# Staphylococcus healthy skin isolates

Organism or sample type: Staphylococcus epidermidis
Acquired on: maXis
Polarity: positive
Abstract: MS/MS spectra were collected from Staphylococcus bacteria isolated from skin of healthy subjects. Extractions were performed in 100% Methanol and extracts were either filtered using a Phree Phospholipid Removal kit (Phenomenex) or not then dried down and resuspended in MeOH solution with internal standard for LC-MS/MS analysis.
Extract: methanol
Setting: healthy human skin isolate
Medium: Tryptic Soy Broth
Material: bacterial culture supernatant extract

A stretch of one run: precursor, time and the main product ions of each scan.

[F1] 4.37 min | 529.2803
m/z (Th):
124.078, 155.079, 200.066, 215.135, 227.172, 229.111, 229.153, 230.154, 231.152, 263.141, 273.133, 299.139, 301.130, 323.098, 328.226, 473.262, 518.702, 529.276
RA:
8.22, 6.90, 7.14, 11.90, 8.33, 9.76, 100.00, 11.07, 6.67, 9.76, 32.15, 7.38, 7.14, 6.79, 9.05, 7.98, 7.26, 8.93

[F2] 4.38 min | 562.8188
m/z (Th):
116.073, 118.074, 171.149, 199.145, 217.115, 217.132, 227.103, 229.155, 230.100, 237.129, 245.116, 331.223, 344.155, 344.185, 411.172, 418.199, 472.298, 560.306
RA:
32.52, 52.59, 42.97, 56.20, 32.13, 28.10, 47.00, 100.00, 24.90, 30.13, 24.50, 26.10, 24.90, 75.93, 24.50, 25.71, 26.90, 30.13

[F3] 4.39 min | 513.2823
m/z (Th):
171.147, 206.056, 227.114, 229.153, 245.112, 246.111, 247.119, 266.120, 273.124, 283.127, 294.120, 306.123, 356.155, 383.165, 454.250, 458.138, 464.147, 471.173
RA:
51.66, 24.54, 21.24, 20.51, 100.00, 37.72, 19.78, 28.93, 28.20, 30.40, 19.78, 23.44, 26.00, 20.14, 20.14, 20.51, 20.87, 19.04

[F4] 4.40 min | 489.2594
m/z (Th):
121.087, 160.109, 211.143, 218.138, 229.155, 232.102, 240.164, 259.138, 263.140, 280.075, 302.137, 303.158, 323.180, 351.161, 366.158, 384.229, 399.195, 442.218
RA:
11.45, 16.80, 11.83, 10.69, 100.00, 12.02, 13.55, 10.50, 13.55, 11.07, 11.45, 18.70, 25.76, 23.10, 11.26, 15.45, 27.10, 11.83

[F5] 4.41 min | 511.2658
m/z (Th):
116.054, 116.072, 154.086, 171.150, 189.122, 211.145, 215.142, 229.156, 230.144, 234.133, 245.112, 246.112, 290.143, 306.140, 318.111, 342.242, 422.247, 461.235
RA:
12.61, 16.15, 29.42, 24.78, 11.94, 20.80, 15.71, 15.27, 15.93, 13.05, 100.00, 12.61, 15.49, 12.83, 20.80, 12.61, 13.27, 13.50

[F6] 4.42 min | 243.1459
m/z (Th):
182.084, 214.084, 214.108, 239.979, 243.145
RA:
4.78, 4.50, 27.00, 4.92, 100.00

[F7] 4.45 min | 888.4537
m/z (Th):
169.100, 229.159, 245.120, 252.138, 286.179, 287.171, 318.181, 344.181, 359.161, 359.188, 361.161, 383.228, 384.234, 506.215, 660.290, 661.316, 843.985, 888.446
RA:
6.82, 46.53, 7.97, 7.58, 16.49, 11.47, 7.39, 11.47, 14.88, 7.39, 11.09, 100.00, 21.80, 6.54, 7.11, 8.25, 6.73, 10.05

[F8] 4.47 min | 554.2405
m/z (Th):
118.088, 119.086, 167.062, 169.141, 199.149, 213.057, 229.152, 230.153, 231.108, 264.111, 265.117, 292.104, 293.114, 294.908, 325.023, 345.088, 365.214, 472.045
RA:
6.90, 7.68, 22.79, 11.72, 6.77, 7.42, 10.28, 21.88, 10.28, 68.21, 16.93, 100.00, 28.12, 6.90, 10.16, 6.90, 8.86, 7.81

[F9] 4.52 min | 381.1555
m/z (Th):
84.044, 105.034, 116.069, 118.090, 134.066, 174.003, 187.953, 200.054, 203.129, 206.901, 207.108, 217.129, 231.125, 238.118, 282.097, 301.106, 352.186, 381.155
RA:
3.97, 5.36, 4.76, 7.28, 3.04, 4.30, 3.04, 3.70, 5.03, 4.36, 3.70, 5.82, 13.70, 3.64, 3.24, 4.43, 3.24, 100.00

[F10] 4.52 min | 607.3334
m/z (Th):
160.104, 227.102, 229.140, 230.115, 255.149, 314.174, 327.134, 342.171, 344.141, 344.180, 345.178, 375.238, 420.963, 442.286, 462.074, 538.804, 583.317, 604.273
RA:
18.59, 23.94, 25.34, 32.67, 20.00, 17.47, 17.75, 19.71, 21.97, 100.00, 19.15, 17.19, 17.19, 20.28, 18.59, 18.59, 39.16, 29.00

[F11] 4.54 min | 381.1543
m/z (Th):
105.031, 106.038, 118.067, 118.087, 163.063, 182.076, 206.050, 208.115, 211.084, 213.975, 231.125, 251.138, 273.135, 280.151, 301.123, 363.215, 379.186, 381.156
RA:
21.14, 12.88, 7.87, 12.19, 18.19, 6.98, 7.97, 5.90, 5.41, 5.61, 6.88, 6.59, 14.36, 6.59, 9.34, 6.00, 6.88, 100.00

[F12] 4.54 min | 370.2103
m/z (Th):
160.049, 178.059, 183.146, 187.061, 188.047, 206.027, 206.054, 207.058, 211.139, 229.094, 229.153, 230.152, 255.121, 273.091, 273.131, 274.133, 301.125, 302.130
RA:
6.09, 9.33, 7.03, 4.04, 5.91, 3.79, 15.30, 5.10, 5.91, 4.29, 62.26, 10.51, 7.09, 6.90, 100.00, 10.57, 46.02, 4.73

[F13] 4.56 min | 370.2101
m/z (Th):
91.060, 102.050, 160.028, 161.045, 178.066, 206.054, 211.131, 229.156, 230.158, 231.144, 239.131, 247.928, 255.071, 273.134, 301.093, 301.129, 302.121, 306.042
RA:
10.38, 7.22, 9.63, 8.72, 13.23, 22.56, 9.47, 100.00, 20.15, 7.67, 8.87, 8.72, 7.22, 59.08, 9.02, 39.70, 14.44, 8.12

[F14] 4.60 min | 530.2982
m/z (Th):
156.081, 229.157, 234.874, 238.161, 263.241, 264.121, 268.978, 274.905, 283.108, 319.940, 333.038, 337.082, 339.906, 383.227, 405.252, 491.047, 528.787, 530.298
RA:
32.32, 100.00, 26.27, 22.73, 21.72, 28.78, 28.27, 21.22, 23.74, 27.78, 20.20, 21.22, 18.69, 18.69, 20.20, 21.22, 22.73, 63.62

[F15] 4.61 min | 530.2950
m/z (Th):
166.089, 208.107, 217.136, 229.153, 230.135, 230.163, 241.129, 270.171, 283.109, 285.129, 313.187, 345.126, 355.203, 387.191, 402.095, 428.095, 449.215, 515.204
RA:
22.18, 18.80, 26.32, 100.00, 18.42, 31.96, 18.80, 28.20, 28.56, 18.80, 19.54, 19.54, 22.56, 21.80, 19.54, 18.42, 21.80, 19.18

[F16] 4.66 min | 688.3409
m/z (Th):
116.066, 211.133, 212.107, 223.074, 229.155, 268.069, 284.198, 326.210, 327.201, 335.149, 358.005, 363.130, 364.141, 392.843, 460.172, 460.199, 553.099, 573.283
RA:
19.51, 29.39, 35.30, 17.53, 67.68, 43.70, 19.51, 84.67, 22.22, 100.00, 18.27, 33.84, 14.82, 17.53, 17.53, 26.66, 14.82, 52.59

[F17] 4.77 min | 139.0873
m/z (Th):
121.076, 139.087
RA:
20.75, 100.00

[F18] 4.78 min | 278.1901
m/z (Th):
117.064, 149.028, 153.053, 184.157, 203.058, 219.145, 234.129, 235.127, 255.082, 262.187, 278.194
RA:
22.99, 15.83, 4.04, 15.22, 26.71, 12.11, 20.81, 9.63, 10.25, 17.08, 100.00

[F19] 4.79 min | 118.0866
m/z (Th):
117.798, 118.044, 118.086, 118.362
RA:
11.49, 7.66, 100.00, 2.50

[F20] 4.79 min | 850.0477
m/z (Th):
172.029, 185.051, 185.160, 245.113, 258.094, 297.931, 299.092, 299.931, 310.933, 318.914, 320.912, 358.087, 433.091, 797.154, 807.840, 807.993, 808.997, 850.047
RA:
7.57, 9.90, 10.77, 14.99, 10.48, 8.44, 8.29, 15.87, 9.90, 8.01, 13.68, 8.01, 8.01, 7.71, 12.23, 100.00, 20.52, 20.67

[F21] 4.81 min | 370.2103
m/z (Th):
132.103, 183.148, 188.042, 206.054, 211.141, 214.021, 229.154, 230.153, 231.128, 255.115, 259.112, 272.985, 273.131, 301.131, 302.127, 308.195, 328.178
RA:
12.57, 11.57, 6.00, 9.46, 15.80, 3.41, 100.00, 9.84, 7.15, 3.12, 3.31, 3.12, 33.37, 20.79, 6.82, 3.55, 3.07

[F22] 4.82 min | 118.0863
m/z (Th):
118.087, 118.350
RA:
100.00, 5.15

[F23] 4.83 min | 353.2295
m/z (Th):
95.054, 142.940, 175.090, 237.121, 284.203, 311.069, 313.278, 324.243, 326.089, 327.084, 332.292, 336.224, 351.178, 353.230
RA:
22.74, 5.10, 6.67, 13.72, 17.26, 10.59, 15.69, 9.41, 20.00, 22.74, 6.67, 27.44, 12.16, 100.00

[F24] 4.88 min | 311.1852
m/z (Th):
86.098, 112.012, 129.103, 191.108, 192.011, 192.111, 193.095, 207.050, 209.062, 209.113, 210.119, 237.111, 238.107, 254.153, 255.119, 293.172, 294.166, 311.189
RA:
11.55, 11.18, 10.43, 25.15, 7.64, 13.96, 9.50, 11.36, 9.12, 43.02, 13.04, 70.41, 25.15, 13.04, 81.74, 25.51, 8.01, 100.00

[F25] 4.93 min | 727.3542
m/z (Th):
91.035, 110.068, 183.152, 211.144, 261.077, 279.093, 307.082, 326.154, 326.207, 368.186, 374.160, 375.142, 376.155, 402.153, 584.290, 612.290, 613.304, 727.356
RA:
18.23, 19.03, 42.63, 62.74, 46.92, 17.70, 21.18, 16.63, 59.52, 16.09, 100.00, 34.59, 16.63, 47.46, 17.16, 40.48, 23.06, 59.23

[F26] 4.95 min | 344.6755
m/z (Th):
116.070, 181.020, 183.149, 211.139, 217.032, 217.104, 224.128, 229.153, 232.111, 250.051, 251.059, 267.079, 268.072, 269.076, 307.087, 327.013, 335.147, 336.156
RA:
100.00, 10.57, 17.96, 17.11, 8.72, 13.59, 9.06, 9.23, 12.92, 27.86, 8.72, 13.93, 33.40, 17.79, 9.06, 9.39, 85.55, 11.24

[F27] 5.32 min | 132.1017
m/z (Th):
86.094, 90.464, 115.009, 132.104
RA:
21.72, 3.85, 8.83, 100.00

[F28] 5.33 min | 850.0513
m/z (Th):
230.117, 235.977, 245.939, 285.789, 317.924, 353.059, 355.120, 433.935, 469.959, 471.938, 563.973, 566.247, 694.987, 807.869, 807.993, 808.921, 808.997, 850.061
RA:
21.52, 16.37, 26.37, 15.45, 14.55, 20.00, 14.25, 15.76, 13.94, 30.91, 15.15, 14.25, 14.25, 20.91, 100.00, 27.88, 41.21, 52.73

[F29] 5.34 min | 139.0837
m/z (Th):
98.978, 121.042, 121.076, 134.012, 139.087
RA:
5.00, 3.20, 11.20, 6.60, 100.00

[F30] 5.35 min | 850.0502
m/z (Th):
225.941, 232.919, 250.905, 299.919, 317.924, 319.936, 373.319, 411.938, 431.937, 563.947, 656.934, 716.713, 807.821, 807.876, 808.010, 808.997, 809.953, 850.048
RA:
13.37, 14.14, 13.62, 12.08, 13.88, 16.20, 17.99, 17.99, 18.76, 13.11, 12.60, 12.60, 12.34, 12.85, 100.00, 39.33, 16.46, 61.72

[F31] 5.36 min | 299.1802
m/z (Th):
113.086, 140.901, 194.906, 239.089, 240.052, 253.155, 253.180, 254.178, 257.193, 275.255, 279.234, 283.203, 296.267, 299.182
RA:
7.60, 6.82, 10.85, 6.67, 5.12, 9.61, 6.20, 8.06, 6.98, 13.79, 6.05, 4.81, 4.96, 100.00

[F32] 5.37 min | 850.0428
m/z (Th):
174.012, 195.110, 227.915, 229.142, 244.934, 258.802, 284.876, 300.932, 341.921, 355.156, 359.948, 451.962, 506.248, 544.968, 675.960, 675.992, 808.000, 808.996
RA:
15.49, 9.75, 9.18, 7.46, 7.84, 8.41, 9.37, 9.75, 8.22, 17.97, 13.38, 8.03, 11.09, 11.66, 11.09, 14.34, 100.00, 13.38

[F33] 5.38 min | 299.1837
m/z (Th):
164.142, 240.242, 257.248, 263.071, 275.255, 299.186
RA:
15.84, 18.12, 41.14, 25.29, 5.66, 100.00

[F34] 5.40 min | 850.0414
m/z (Th):
119.042, 148.061, 245.980, 249.906, 348.979, 362.180, 415.158, 436.935, 438.192, 442.189, 523.933, 564.963, 655.971, 675.982, 678.955, 808.007, 809.015, 809.056
RA:
21.83, 19.54, 16.28, 21.50, 20.52, 16.61, 16.28, 23.78, 20.85, 14.98, 17.26, 16.28, 15.64, 29.64, 15.31, 100.00, 34.52, 17.26

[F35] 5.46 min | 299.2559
m/z (Th):
111.118, 181.122, 243.027, 252.056, 257.254, 268.019, 271.088, 279.232, 282.284, 297.238, 299.257
RA:
18.01, 15.66, 11.00, 11.66, 33.67, 23.33, 17.00, 12.67, 12.34, 10.33, 100.00

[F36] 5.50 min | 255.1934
m/z (Th):
183.093, 212.134, 219.185, 232.054, 255.193
RA:
9.94, 11.44, 16.56, 15.36, 100.00

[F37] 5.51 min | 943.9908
m/z (Th):
230.096, 344.189, 381.876, 406.758, 409.244, 479.852, 494.974, 501.753, 557.317, 599.315, 626.260, 675.923, 730.374, 747.402, 835.007, 926.947, 937.292, 943.999
RA:
16.15, 18.46, 11.54, 23.84, 21.92, 20.39, 15.77, 12.30, 14.61, 18.85, 16.15, 20.00, 13.84, 12.30, 15.38, 15.00, 12.70, 100.00

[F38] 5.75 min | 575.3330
m/z (Th):
171.154, 172.992, 215.104, 217.034, 221.114, 224.066, 282.270, 295.227, 296.207, 299.105, 299.160, 300.155, 317.175, 331.228, 336.943, 361.994, 533.030, 552.096
RA:
9.80, 10.60, 9.60, 10.00, 9.20, 17.40, 10.00, 10.80, 9.60, 10.60, 100.00, 22.60, 8.20, 16.39, 7.80, 13.79, 8.00, 10.80

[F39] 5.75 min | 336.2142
m/z (Th):
193.120, 221.113, 236.996, 277.165, 313.100, 315.039, 315.194
RA:
16.78, 100.00, 5.00, 16.78, 13.22, 18.93, 5.00

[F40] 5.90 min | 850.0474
m/z (Th):
154.998, 215.129, 227.923, 229.166, 319.931, 368.964, 436.116, 471.130, 584.263, 675.983, 807.882, 807.945, 808.001, 808.909, 808.978, 827.149, 847.481, 850.041
RA:
12.70, 9.91, 8.70, 8.70, 9.91, 10.44, 8.87, 11.83, 9.05, 17.04, 8.87, 24.69, 100.00, 9.39, 12.87, 9.05, 9.39, 25.05

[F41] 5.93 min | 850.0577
m/z (Th):
212.915, 228.911, 248.928, 319.906, 320.938, 396.762, 403.113, 478.039, 563.961, 609.323, 636.055, 655.960, 669.197, 675.985, 774.996, 807.996, 808.963, 850.064
RA:
11.34, 7.61, 7.17, 7.61, 7.31, 8.65, 8.21, 8.51, 8.06, 7.31, 11.79, 17.47, 8.21, 22.24, 6.87, 100.00, 10.60, 29.10

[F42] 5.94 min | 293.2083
m/z (Th):
82.027, 82.947, 189.116, 233.120, 255.204, 277.215, 284.208, 293.206
RA:
5.98, 5.80, 8.87, 7.79, 8.70, 7.43, 7.79, 100.00

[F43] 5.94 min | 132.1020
m/z (Th):
86.092, 132.101
RA:
15.21, 100.00

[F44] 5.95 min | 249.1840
m/z (Th):
193.125, 194.129, 249.181
RA:
45.80, 6.46, 100.00

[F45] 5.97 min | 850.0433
m/z (Th):
211.135, 229.921, 245.911, 288.999, 313.186, 319.898, 320.861, 339.934, 383.936, 503.895, 521.992, 675.980, 808.013, 808.111, 808.857, 808.974, 809.021, 850.051
RA:
8.45, 9.43, 9.75, 7.81, 7.97, 10.41, 12.03, 7.48, 7.48, 7.48, 10.57, 28.96, 100.00, 7.48, 11.22, 13.50, 17.57, 30.74

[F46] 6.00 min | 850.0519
m/z (Th):
158.056, 175.988, 260.946, 297.932, 299.919, 359.991, 370.982, 378.108, 431.939, 432.940, 452.936, 524.952, 563.964, 676.006, 808.002, 808.952, 809.019, 850.050
RA:
19.01, 14.92, 16.08, 34.20, 16.96, 18.13, 16.96, 15.78, 29.25, 16.37, 15.50, 16.37, 15.50, 30.13, 100.00, 16.66, 17.54, 29.25

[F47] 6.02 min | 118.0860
m/z (Th):
118.086, 118.112
RA:
100.00, 4.79

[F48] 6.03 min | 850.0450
m/z (Th):
151.044, 248.922, 303.942, 319.902, 320.917, 329.961, 443.275, 518.904, 531.096, 554.031, 587.211, 653.946, 675.910, 675.984, 807.997, 809.005, 844.492, 850.051
RA:
9.75, 15.15, 10.17, 10.79, 8.92, 11.00, 11.41, 8.09, 9.13, 9.75, 8.51, 11.83, 13.70, 12.87, 100.00, 32.79, 13.49, 35.69

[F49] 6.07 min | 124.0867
m/z (Th):
123.081, 124.057, 124.087
RA:
13.27, 11.65, 100.00

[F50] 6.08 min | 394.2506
m/z (Th):
124.029, 167.875, 313.206, 329.055, 349.188, 350.969, 394.245
RA:
10.61, 5.03, 14.53, 13.12, 11.18, 12.01, 100.00

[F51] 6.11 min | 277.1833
m/z (Th):
159.080, 159.103, 177.088, 179.111, 180.894, 217.152, 219.114, 235.157, 235.216, 236.963, 259.157, 277.181
RA:
13.59, 12.32, 11.89, 20.17, 2.76, 11.04, 8.92, 19.75, 8.28, 9.77, 8.49, 100.00

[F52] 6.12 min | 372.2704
m/z (Th):
102.057, 117.997, 125.077, 130.017, 130.048, 147.080, 148.060, 151.170, 197.918, 200.027, 207.211, 240.931, 315.180, 325.072, 328.016, 355.270, 370.169, 372.269
RA:
38.09, 13.65, 20.00, 16.50, 66.99, 26.03, 88.23, 4.44, 12.06, 13.96, 32.06, 6.98, 9.52, 13.01, 18.73, 12.06, 8.57, 100.00

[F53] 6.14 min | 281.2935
m/z (Th):
97.085, 113.063, 164.921, 165.130, 179.105, 213.081, 281.293
RA:
16.63, 15.16, 12.47, 8.80, 8.07, 4.64, 100.00

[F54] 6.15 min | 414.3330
m/z (Th):
97.101, 113.074, 115.089, 130.095, 159.075, 160.080, 202.102, 238.256, 239.236, 240.233, 324.203, 379.225, 396.332, 397.190, 397.303, 398.264, 398.308, 414.334
RA:
10.51, 23.80, 6.90, 7.23, 46.97, 10.02, 11.16, 11.99, 8.04, 11.49, 7.06, 6.73, 8.70, 7.56, 100.00, 11.66, 31.86, 16.92

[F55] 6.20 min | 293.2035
m/z (Th):
93.068, 149.023, 291.171, 293.205
RA:
18.33, 26.25, 10.00, 100.00

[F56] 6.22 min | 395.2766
m/z (Th):
162.054, 197.121, 200.908, 206.896, 209.073, 219.069, 270.171, 393.234, 393.303, 395.281
RA:
10.28, 6.35, 4.70, 7.62, 4.95, 2.16, 4.70, 5.46, 3.05, 100.00

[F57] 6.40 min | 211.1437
m/z (Th):
86.096, 98.065, 155.158, 211.141
RA:
21.66, 7.71, 6.60, 100.00

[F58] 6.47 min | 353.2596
m/z (Th):
149.095, 182.096, 196.146, 197.876, 235.059, 272.095, 310.138, 331.299, 351.162, 351.250, 353.264
RA:
9.36, 15.76, 9.85, 14.04, 3.94, 16.26, 11.33, 8.87, 9.11, 7.14, 100.00

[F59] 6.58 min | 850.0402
m/z (Th):
249.920, 254.041, 259.098, 276.103, 300.933, 327.991, 343.140, 359.939, 401.177, 415.155, 543.946, 583.943, 675.977, 807.884, 807.998, 808.793, 821.298, 850.045
RA:
15.19, 22.16, 14.87, 13.93, 16.14, 14.25, 17.09, 20.57, 15.19, 14.25, 19.93, 24.37, 36.40, 15.50, 100.00, 14.56, 14.56, 26.90

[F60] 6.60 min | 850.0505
m/z (Th):
227.082, 233.130, 299.921, 339.212, 353.888, 359.130, 387.972, 439.951, 453.949, 543.955, 544.022, 580.210, 657.437, 675.968, 755.192, 807.870, 808.004, 808.966
RA:
9.78, 9.98, 11.00, 9.98, 12.42, 10.39, 9.57, 9.37, 10.39, 9.98, 12.62, 9.78, 10.59, 10.39, 9.37, 20.57, 100.00, 12.02

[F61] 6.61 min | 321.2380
m/z (Th):
261.103, 321.240
RA:
5.87, 100.00

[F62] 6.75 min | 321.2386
m/z (Th):
145.071, 170.013, 207.152, 303.137, 303.236, 317.974, 319.230, 319.292, 321.237
RA:
12.68, 10.63, 10.02, 13.09, 7.77, 5.11, 8.18, 9.20, 100.00

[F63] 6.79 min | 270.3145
m/z (Th):
97.100, 211.216, 270.311
RA:
18.93, 16.43, 100.00

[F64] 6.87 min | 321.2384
m/z (Th):
276.127, 321.237
RA:
5.55, 100.00

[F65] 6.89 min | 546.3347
m/z (Th):
165.098, 186.910, 263.046, 319.105, 320.114, 338.098, 375.169, 376.170, 394.185, 425.303, 431.228, 432.223, 453.232, 487.246, 487.290, 488.304, 499.222, 509.220
RA:
9.82, 7.53, 58.11, 34.38, 16.53, 8.67, 82.96, 14.40, 8.84, 12.27, 36.18, 20.95, 10.47, 7.69, 100.00, 53.37, 11.13, 8.02

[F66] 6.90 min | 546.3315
m/z (Th):
123.033, 263.048, 264.056, 319.101, 320.033, 320.121, 336.828, 375.169, 376.181, 377.189, 409.030, 422.005, 431.231, 433.228, 487.299, 488.300, 489.298, 509.274
RA:
8.64, 34.55, 14.78, 26.59, 8.80, 13.29, 9.14, 100.00, 25.90, 12.29, 13.45, 8.64, 28.08, 12.46, 93.85, 43.19, 16.61, 9.80

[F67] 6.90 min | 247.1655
m/z (Th):
124.069, 124.087, 206.149
RA:
22.52, 100.00, 4.96

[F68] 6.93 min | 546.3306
m/z (Th):
119.086, 152.040, 229.155, 263.033, 319.108, 320.100, 331.008, 341.244, 375.038, 375.166, 376.188, 431.216, 432.252, 449.238, 487.246, 487.301, 488.309, 528.304
RA:
14.76, 17.05, 13.11, 26.88, 61.33, 22.95, 12.79, 20.98, 16.39, 64.26, 17.38, 15.41, 17.70, 12.79, 22.95, 100.00, 20.98, 12.79

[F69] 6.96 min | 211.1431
m/z (Th):
87.087, 114.094, 183.148, 195.066, 211.139
RA:
3.61, 5.59, 16.78, 4.39, 100.00

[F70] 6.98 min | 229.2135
m/z (Th):
83.049, 86.051, 107.090, 151.994, 171.111, 182.105, 192.184, 211.109, 229.213
RA:
10.91, 11.72, 8.63, 8.47, 7.49, 8.14, 8.31, 7.98, 100.00

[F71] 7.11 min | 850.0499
m/z (Th):
297.243, 319.945, 338.932, 343.218, 348.970, 411.937, 431.948, 453.261, 494.194, 554.015, 655.998, 722.482, 807.897, 808.004, 808.574, 809.011, 847.910, 850.044
RA:
11.33, 18.80, 12.77, 13.01, 9.64, 12.05, 16.38, 13.26, 10.60, 11.33, 12.05, 9.88, 17.35, 100.00, 9.64, 21.45, 12.52, 37.60

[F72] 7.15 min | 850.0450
m/z (Th):
161.023, 287.983, 295.064, 305.238, 362.936, 389.996, 405.108, 411.939, 462.014, 471.979, 561.926, 563.949, 564.951, 675.979, 676.977, 807.916, 808.004, 808.992
RA:
10.94, 19.01, 10.94, 10.16, 10.42, 11.98, 10.68, 16.66, 10.16, 11.46, 10.68, 16.93, 10.16, 17.19, 17.71, 14.32, 100.00, 29.96

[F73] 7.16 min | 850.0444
m/z (Th):
237.117, 266.929, 276.971, 319.932, 345.883, 410.965, 421.043, 431.951, 453.851, 471.915, 472.922, 652.244, 689.673, 693.990, 789.453, 789.996, 807.998, 809.018
RA:
14.98, 23.34, 12.89, 16.72, 13.59, 11.85, 11.50, 20.56, 12.89, 15.33, 21.95, 12.19, 17.77, 13.24, 11.50, 11.50, 100.00, 18.12

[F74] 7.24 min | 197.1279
m/z (Th):
98.059, 152.103, 153.143, 154.079, 161.099, 169.140, 179.075, 197.132
RA:
7.50, 5.97, 6.68, 7.14, 5.15, 6.21, 5.97, 100.00
